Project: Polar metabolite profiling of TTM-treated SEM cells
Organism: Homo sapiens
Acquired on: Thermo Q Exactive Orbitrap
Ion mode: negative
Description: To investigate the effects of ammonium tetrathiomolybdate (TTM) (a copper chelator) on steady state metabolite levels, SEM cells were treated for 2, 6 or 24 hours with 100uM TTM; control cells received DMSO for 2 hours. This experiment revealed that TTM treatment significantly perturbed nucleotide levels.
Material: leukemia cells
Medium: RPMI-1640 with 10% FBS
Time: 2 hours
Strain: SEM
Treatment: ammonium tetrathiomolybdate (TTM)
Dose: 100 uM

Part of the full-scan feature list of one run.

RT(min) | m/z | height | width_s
11.12 | 483.043 | 7.6e5 | 12
11.12 | 351.056 | 7.3e5 | 44
11.12 | 277.019 | 6.7e5 | 17
11.12 | 306.053 | 5.8e5 | 44
11.12 | 436.040 | 3.9e5 | 28
11.12 | 267.014 | 3.8e5 | 24
11.12 | 394.031 | 3.7e5 | 14
11.12 | 525.052 | 3.3e5 | 15
11.12 | 166.044 | 2.9e5 | 21
11.12 | 230.030 | 2.9e5 | 33
11.12 | 308.062 | 2.5e5 | 15
11.12 | 263.975 | 1.9e5 | 6
11.14 | 423.077 | 1.2e6 | 30
11.14 | 422.037 | 8.1e5 | 14
11.14 | 299.040 | 7.9e5 | 36
11.14 | 175.036 | 4.1e5 | 17
11.14 | 153.019 | 3.9e5 | 21
11.14 | 435.022 | 2.3e5 | 9
11.14 | 123.009 | 2.3e5 | 40
11.16 | 437.093 | 3.5e5 | 31
11.16 | 286.056 | 2.1e5 | 22
11.18 | 363.056 | 2.3e6 | 13
11.18 | 465.032 | 1.3e6 | 9
11.18 | 329.051 | 1.3e6 | 13
11.18 | 380.052 | 8.2e5 | 7
11.18 | 557.080 | 4.4e5 | 8
11.18 | 381.067 | 3.7e5 | 28
11.18 | 521.058 | 3.7e5 | 28
11.18 | 135.039 | 3.2e5 | 23
11.18 | 444.077 | 2.5e5 | 33
11.18 | 185.082 | 2.1e5 | 20
11.18 | 211.025 | 2.1e5 | 8
11.20 | 303.083 | 1.1e6 | 13
11.20 | 177.040 | 9.0e5 | 17
11.20 | 366.067 | 8.4e5 | 27
11.20 | 241.011 | 6.1e5 | 12
11.20 | 367.051 | 2.5e5 | 16
11.20 | 365.994 | 2.3e5 | 16
11.22 | 259.984 | 4.5e5 | 20
11.22 | 402.010 | 3.4e5 | 16
11.22 | 178.992 | 2.5e5 | 30
11.24 | 257.981 | 1.3e6 | 9
11.24 | 172.958 | 1.0e6 | 9
11.24 | 319.011 | 8.1e5 | 12
11.24 | 326.925 | 3.5e5 | 34
11.24 | 248.973 | 2.5e5 | 21
11.24 | 252.072 | 2.4e5 | 10
11.24 | 138.986 | 2.4e5 | 7
11.24 | 122.991 | 2.3e5 | 7
11.26 | 303.999 | 1.3e6 | 13
11.26 | 106.041 | 1.1e6 | 8
11.26 | 360.057 | 5.0e5 | 16
11.26 | 145.051 | 3.1e5 | 23
11.26 | 419.082 | 2.0e5 | 19
11.28 | 101.005 | 7.6e5 | 5
11.30 | 206.030 | 1.8e6 | 15
11.30 | 446.953 | 5.4e5 | 14
11.30 | 417.067 | 4.8e5 | 27
11.30 | 385.098 | 4.6e5 | 20
11.30 | 304.011 | 4.3e5 | 13
11.30 | 344.062 | 3.0e5 | 135
11.30 | 118.005 | 2.9e5 | 28
11.30 | 162.040 | 2.7e5 | 13
11.30 | 184.985 | 2.6e5 | 21
11.30 | 434.093 | 2.5e5 | 18
11.30 | 235.170 | 1.9e5 | 15
11.31 | 368.976 | 1.6e6 | 13
11.31 | 202.004 | 1.2e6 | 10
11.31 | 134.045 | 1.1e6 | 15
11.31 | 140.980 | 7.4e5 | 16
11.31 | 314.948 | 4.0e5 | 9
11.31 | 333.026 | 3.6e5 | 12
11.31 | 213.040 | 3.0e5 | 12
11.31 | 364.020 | 3.0e5 | 12
11.31 | 270.958 | 2.7e5 | 12
11.31 | 154.942 | 2.2e5 | 14
11.33 | 159.010 | 3.5e6 | 12
11.33 | 101.005 | 1.8e6 | 7
11.33 | 144.995 | 9.2e5 | 10
11.33 | 158.014 | 9.0e5 | 10
11.33 | 262.950 | 4.4e5 | 8
11.33 | 350.965 | 4.3e5 | 9
11.33 | 155.035 | 3.1e5 | 42
11.33 | 100.008 | 2.9e5 | 13
11.33 | 436.915 | 2.8e5 | 7
11.33 | 439.052 | 2.5e5 | 27
11.33 | 383.083 | 2.3e5 | 17
11.33 | 143.998 | 2.1e5 | 8
11.35 | 192.980 | 1.2e6 | 13
11.35 | 365.016 | 1.0e6 | 26
11.35 | 260.986 | 8.3e5 | 14
11.35 | 239.004 | 6.1e5 | 19
11.35 | 335.072 | 4.5e5 | 42
11.35 | 236.970 | 4.0e5 | 13
11.35 | 74.001 | 3.8e5 | 10
11.37 | 118.994 | 2.4e6 | 13
11.37 | 116.035 | 3.4e5 | 26
11.37 | 364.032 | 3.0e5 | 25
11.37 | 237.004 | 3.0e5 | 13
11.37 | 239.040 | 2.7e5 | 16
11.39 | 119.004 | 1.1e6 | 13
11.39 | 349.002 | 7.8e5 | 15
11.39 | 199.170 | 4.2e5 | 531
11.39 | 119.034 | 3.5e5 | 14
11.39 | 359.073 | 3.5e5 | 15
11.39 | 144.030 | 2.6e5 | 23
11.39 | 288.072 | 2.1e5 | 6
11.41 | 403.032 | 2.4e5 | 27
11.41 | 439.072 | 2.2e5 | 18
11.43 | 201.004 | 1.4e6 | 18
11.43 | 101.005 | 9.9e5 | 5
11.43 | 344.008 | 8.0e5 | 15
11.43 | 212.020 | 5.9e5 | 14
11.45 | 257.981 | 3.3e6 | 9
11.45 | 321.027 | 3.1e6 | 5
11.45 | 364.990 | 2.9e6 | 5
11.45 | 381.048 | 2.7e6 | 5
11.45 | 350.041 | 2.6e6 | 6
11.45 | 292.035 | 2.1e6 | 6
11.45 | 116.983 | 1.6e6 | 20
11.45 | 290.020 | 1.3e6 | 13
11.45 | 219.031 | 1.2e6 | 19
11.45 | 300.036 | 9.5e5 | 15
11.45 | 259.984 | 9.4e5 | 5
11.45 | 396.970 | 7.6e5 | 8
11.45 | 161.026 | 7.4e5 | 6
11.45 | 252.998 | 6.2e5 | 20
11.45 | 138.986 | 5.5e5 | 7
11.45 | 375.037 | 5.3e5 | 18
11.45 | 258.025 | 4.4e5 | 39
11.45 | 123.902 | 3.7e5 | 7
11.45 | 211.024 | 3.2e5 | 15
11.45 | 363.037 | 3.2e5 | 8
11.45 | 260.992 | 2.9e5 | 51
11.45 | 374.072 | 2.5e5 | 29
11.45 | 389.072 | 2.4e5 | 18
11.45 | 286.056 | 2.4e5 | 11
11.45 | 322.980 | 1.9e5 | 13
11.47 | 334.046 | 2.0e6 | 27
11.47 | 292.067 | 5.8e5 | 16
11.47 | 188.020 | 2.4e5 | 30
11.51 | 439.034 | 5.5e5 | 11
11.51 | 351.018 | 2.9e5 | 11
11.51 | 421.062 | 2.2e5 | 14
11.53 | 345.046 | 1.8e6 | 20
11.53 | 343.030 | 9.4e5 | 14
11.53 | 301.056 | 4.4e5 | 23
11.53 | 153.030 | 3.7e5 | 102
11.53 | 450.088 | 3.3e5 | 18
11.53 | 417.052 | 3.0e5 | 16
11.53 | 230.975 | 2.8e5 | 11
11.53 | 261.061 | 2.8e5 | 44
11.53 | 193.007 | 2.2e5 | 70
11.55 | 232.014 | 3.5e6 | 7
11.55 | 336.025 | 3.5e6 | 11
11.55 | 89.991 | 3.0e6 | 4
11.55 | 381.048 | 2.2e6 | 6
11.55 | 395.027 | 2.1e6 | 13
11.55 | 323.042 | 1.6e6 | 6
11.55 | 424.041 | 1.4e6 | 11
11.55 | 336.057 | 1.1e6 | 33
11.55 | 383.063 | 1.1e6 | 4
11.55 | 292.036 | 9.7e5 | 8
11.55 | 407.027 | 9.3e5 | 9
11.55 | 168.981 | 5.8e5 | 9
11.55 | 394.031 | 5.1e5 | 11
11.55 | 380.052 | 5.1e5 | 12
11.55 | 322.047 | 4.3e5 | 6
11.55 | 465.069 | 4.0e5 | 34
11.55 | 275.021 | 3.2e5 | 13
11.55 | 406.030 | 2.5e5 | 7
11.57 | 250.949 | 3.4e6 | 15
11.57 | 189.004 | 4.0e5 | 43
11.57 | 169.007 | 2.9e5 | 66
11.57 | 440.998 | 2.7e5 | 9
11.57 | 333.082 | 2.1e5 | 52
11.57 | 237.999 | 2.1e5 | 7
11.57 | 477.069 | 1.9e5 | 7
11.59 | 100.988 | 1.6e6 | 14
11.59 | 441.049 | 1.0e6 | 15
11.59 | 276.072 | 1.0e6 | 14
11.59 | 338.966 | 6.9e5 | 12
11.59 | 134.975 | 6.7e5 | 13
11.59 | 439.021 | 4.2e5 | 5
11.59 | 497.057 | 3.7e5 | 18
11.59 | 89.010 | 3.6e5 | 19
11.59 | 212.952 | 3.4e5 | 9
11.59 | 229.976 | 2.6e5 | 129
11.59 | 406.043 | 1.9e5 | 9
11.61 | 328.927 | 2.9e6 | 13
11.61 | 397.043 | 2.4e6 | 18
11.61 | 261.005 | 1.4e6 | 19
11.61 | 161.026 | 1.2e6 | 12
11.61 | 426.057 | 1.1e6 | 14
11.61 | 323.006 | 4.9e5 | 12
11.61 | 352.981 | 4.5e5 | 13
11.61 | 364.051 | 4.4e5 | 34
11.61 | 308.062 | 3.9e5 | 30
11.61 | 244.014 | 3.1e5 | 15
11.61 | 88.981 | 2.9e5 | 21
11.61 | 416.943 | 2.7e5 | 14
11.61 | 320.958 | 2.5e5 | 8
11.61 | 297.046 | 2.4e5 | 84
11.61 | 207.051 | 2.2e5 | 35
11.63 | 303.999 | 2.4e6 | 13
11.63 | 276.004 | 1.6e6 | 16
11.63 | 128.968 | 1.4e6 | 18
11.63 | 245.010 | 1.2e6 | 18
11.63 | 367.032 | 8.6e5 | 15
11.63 | 88.966 | 6.0e5 | 13
11.63 | 396.046 | 5.9e5 | 18
11.63 | 215.983 | 5.3e5 | 9
11.63 | 260.009 | 4.8e5 | 19
11.63 | 410.989 | 4.6e5 | 12
11.63 | 186.964 | 4.2e5 | 26
11.63 | 392.977 | 3.8e5 | 11
11.63 | 366.036 | 3.4e5 | 16
11.63 | 234.030 | 3.3e5 | 11
11.63 | 213.040 | 2.0e5 | 9
11.65 | 147.030 | 3.3e6 | 26
11.65 | 222.936 | 2.7e6 | 18
11.65 | 290.947 | 2.4e6 | 14
11.65 | 216.979 | 1.7e6 | 12
11.65 | 200.952 | 8.8e5 | 13
11.65 | 443.013 | 5.0e5 | 18
11.65 | 388.948 | 3.5e5 | 18
11.65 | 239.019 | 2.6e5 | 9
11.65 | 227.931 | 2.6e5 | 12
11.65 | 411.039 | 2.5e5 | 13
11.65 | 413.002 | 2.0e5 | 14
11.67 | 300.913 | 2.9e6 | 14
11.67 | 235.026 | 1.1e6 | 16
11.67 | 418.959 | 9.9e5 | 13
11.67 | 113.024 | 4.9e5 | 46
11.67 | 220.950 | 4.1e5 | 7
11.67 | 494.078 | 3.6e5 | 23
11.67 | 166.965 | 2.7e5 | 9
11.67 | 158.009 | 2.6e5 | 20
11.67 | 130.965 | 2.1e5 | 7
11.67 | 86.025 | 2.0e5 | 26
11.68 | 322.971 | 2.7e6 | 14
11.68 | 203.983 | 1.6e6 | 14
11.68 | 202.941 | 5.3e5 | 19
11.68 | 306.925 | 5.2e5 | 13
11.68 | 611.145 | 2.6e5 | 16
11.68 | 129.968 | 2.3e5 | 9
11.68 | 714.970 | 2.2e5 | 7
11.68 | 216.939 | 2.1e5 | 25
11.68 | 216.930 | 2.0e5 | 12
11.70 | 221.938 | 3.1e6 | 16
11.70 | 226.932 | 1.7e6 | 16
11.70 | 154.947 | 1.5e6 | 14
11.70 | 131.998 | 1.2e6 | 14
11.70 | 340.981 | 8.5e5 | 18
11.70 | 114.984 | 5.8e5 | 14
11.70 | 310.971 | 5.1e5 | 18
11.70 | 206.960 | 4.4e5 | 14
11.70 | 144.945 | 4.0e5 | 9
11.70 | 291.949 | 4.0e5 | 13
11.70 | 292.945 | 3.7e5 | 15
11.70 | 173.026 | 3.2e5 | 15
11.70 | 303.072 | 3.1e5 | 25
11.70 | 163.113 | 3.0e5 | 191
11.70 | 338.072 | 2.9e5 | 29
11.70 | 243.895 | 2.9e5 | 16
11.70 | 389.072 | 2.6e5 | 60
11.70 | 292.960 | 2.5e5 | 11
11.70 | 98.967 | 2.5e5 | 8
11.70 | 330.923 | 2.0e5 | 9
11.70 | 169.087 | 2.0e5 | 25
11.72 | 88.985 | 2.6e6 | 16
11.72 | 376.894 | 1.3e6 | 16
11.72 | 149.954 | 8.2e5 | 19
11.72 | 321.007 | 6.3e5 | 25
11.72 | 186.969 | 5.5e5 | 13
11.72 | 282.957 | 5.4e5 | 15
11.72 | 617.152 | 2.7e5 | 11
11.72 | 178.992 | 2.6e5 | 165
11.72 | 191.036 | 2.6e5 | 14
11.72 | 185.972 | 2.3e5 | 7
11.72 | 105.936 | 2.3e5 | 15
11.72 | 273.061 | 2.2e5 | 21
11.72 | 211.971 | 2.1e5 | 26
11.74 | 594.925 | 9.7e5 | 12
11.74 | 300.075 | 3.1e5 | 13
11.74 | 588.074 | 2.5e5 | 13
11.76 | 200.965 | 1.3e6 | 34
11.76 | 110.970 | 9.8e5 | 35
11.76 | 288.036 | 6.7e5 | 27
11.76 | 88.994 | 3.8e5 | 15
11.76 | 88.004 | 3.4e5 | 32
11.76 | 171.066 | 2.6e5 | 435
11.76 | 481.063 | 2.4e5 | 7
11.76 | 240.998 | 2.4e5 | 16
11.76 | 166.975 | 2.1e5 | 9
11.78 | 88.991 | 2.7e6 | 18
11.78 | 282.993 | 8.9e5 | 69
11.78 | 504.928 | 5.7e5 | 27
11.78 | 88.992 | 5.6e5 | 40
11.78 | 89.011 | 5.0e5 | 15
11.78 | 251.961 | 4.6e5 | 12
11.78 | 134.047 | 4.2e5 | 60
11.78 | 264.035 | 4.1e5 | 21
11.78 | 304.011 | 2.3e5 | 14
11.78 | 463.072 | 1.9e5 | 8
11.80 | 313.003 | 2.5e6 | 147
11.80 | 402.994 | 6.0e5 | 25
11.80 | 241.994 | 5.8e5 | 18
11.80 | 363.093 | 4.9e5 | 15
11.80 | 425.093 | 4.8e5 | 19
11.80 | 185.009 | 3.6e5 | 21
11.80 | 362.072 | 2.3e5 | 23
11.82 | 71.014 | 2.5e5 | 39
11.82 | 248.973 | 2.3e5 | 198
11.82 | 363.996 | 2.1e5 | 35
11.84 | 209.975 | 1.0e6 | 27
11.84 | 281.996 | 3.2e5 | 32
11.84 | 261.072 | 2.8e5 | 8
11.84 | 392.083 | 2.6e5 | 40
11.84 | 138.987 | 2.2e5 | 20
11.86 | 88.992 | 1.4e6 | 18
11.86 | 312.007 | 7.1e5 | 126
11.86 | 447.077 | 3.3e5 | 34
11.86 | 437.093 | 3.0e5 | 28
11.86 | 246.061 | 2.8e5 | 20
11.86 | 404.083 | 2.0e5 | 18
11.86 | 405.047 | 2.0e5 | 8
11.86 | 202.035 | 1.9e5 | 14
11.88 | 138.970 | 1.4e6 | 13
11.88 | 278.051 | 9.0e5 | 25
11.88 | 193.023 | 8.6e5 | 11
11.88 | 220.018 | 8.2e5 | 21
11.88 | 442.017 | 5.6e5 | 22
11.88 | 277.039 | 4.1e5 | 15
11.88 | 282.025 | 2.0e5 | 22
11.90 | 314.006 | 2.4e5 | 14
11.92 | 170.993 | 3.7e5 | 18
11.94 | 214.035 | 1.0e6 | 15
11.94 | 208.937 | 2.9e5 | 13
11.94 | 256.046 | 2.3e5 | 56
11.94 | 74.025 | 2.1e5 | 12
11.94 | 98.967 | 1.9e5 | 12
11.94 | 140.983 | 1.9e5 | 13
11.96 | 380.083 | 1.4e6 | 16
11.96 | 287.004 | 3.8e5 | 15
11.96 | 243.050 | 3.3e5 | 32
11.98 | 96.960 | 2.1e6 | 13
11.98 | 274.056 | 5.0e5 | 22
11.98 | 336.093 | 3.1e5 | 15
11.98 | 322.078 | 2.3e5 | 18
11.98 | 269.040 | 2.1e5 | 18
11.98 | 194.927 | 2.1e5 | 7
11.98 | 328.979 | 1.9e5 | 13
12.00 | 318.046 | 1.6e6 | 19
12.00 | 234.025 | 6.0e5 | 19
12.00 | 262.056 | 4.8e5 | 25
12.00 | 118.942 | 3.0e5 | 15
12.00 | 246.025 | 2.8e5 | 31
12.00 | 348.916 | 2.3e5 | 25
12.00 | 216.909 | 2.3e5 | 9
12.00 | 370.078 | 2.2e5 | 12
12.02 | 335.061 | 1.2e6 | 41
12.02 | 174.040 | 8.1e5 | 18
12.02 | 270.938 | 5.7e5 | 34
12.02 | 327.056 | 2.5e5 | 15
12.02 | 312.942 | 2.5e5 | 26
12.04 | 272.041 | 3.4e6 | 15
12.04 | 271.009 | 3.1e6 | 15
12.04 | 288.949 | 2.5e6 | 31
12.04 | 198.004 | 1.2e6 | 38
12.04 | 186.004 | 6.9e5 | 21
12.04 | 289.949 | 2.7e5 | 33
12.04 | 118.004 | 2.5e5 | 118
12.04 | 316.067 | 2.4e5 | 31
12.06 | 131.035 | 1.5e6 | 14
12.06 | 235.009 | 9.0e5 | 25
12.06 | 311.004 | 8.6e5 | 19
12.06 | 247.045 | 8.3e5 | 33
12.06 | 287.953 | 6.9e5 | 35
12.06 | 189.040 | 4.5e5 | 26
12.06 | 366.927 | 4.5e5 | 32
12.06 | 142.014 | 3.0e5 | 26
12.06 | 290.967 | 2.8e5 | 16
12.06 | 275.022 | 2.5e5 | 14
12.06 | 270.010 | 2.4e5 | 14
12.06 | 419.082 | 2.1e5 | 7
12.08 | 481.976 | 2.6e6 | 18
12.08 | 251.469 | 3.6e5 | 25
12.08 | 228.014 | 2.2e5 | 18
12.10 | 173.009 | 2.4e6 | 21
12.10 | 503.945 | 3.0e5 | 20
12.10 | 142.051 | 2.3e5 | 26
12.11 | 359.062 | 5.1e5 | 40
12.11 | 226.035 | 3.3e5 | 24
12.11 | 328.013 | 2.1e5 | 15
12.13 | 244.046 | 3.0e6 | 15
12.13 | 160.061 | 4.4e5 | 15
12.13 | 157.087 | 3.4e5 | 84
12.13 | 329.062 | 3.3e5 | 19
12.13 | 191.011 | 3.2e5 | 27
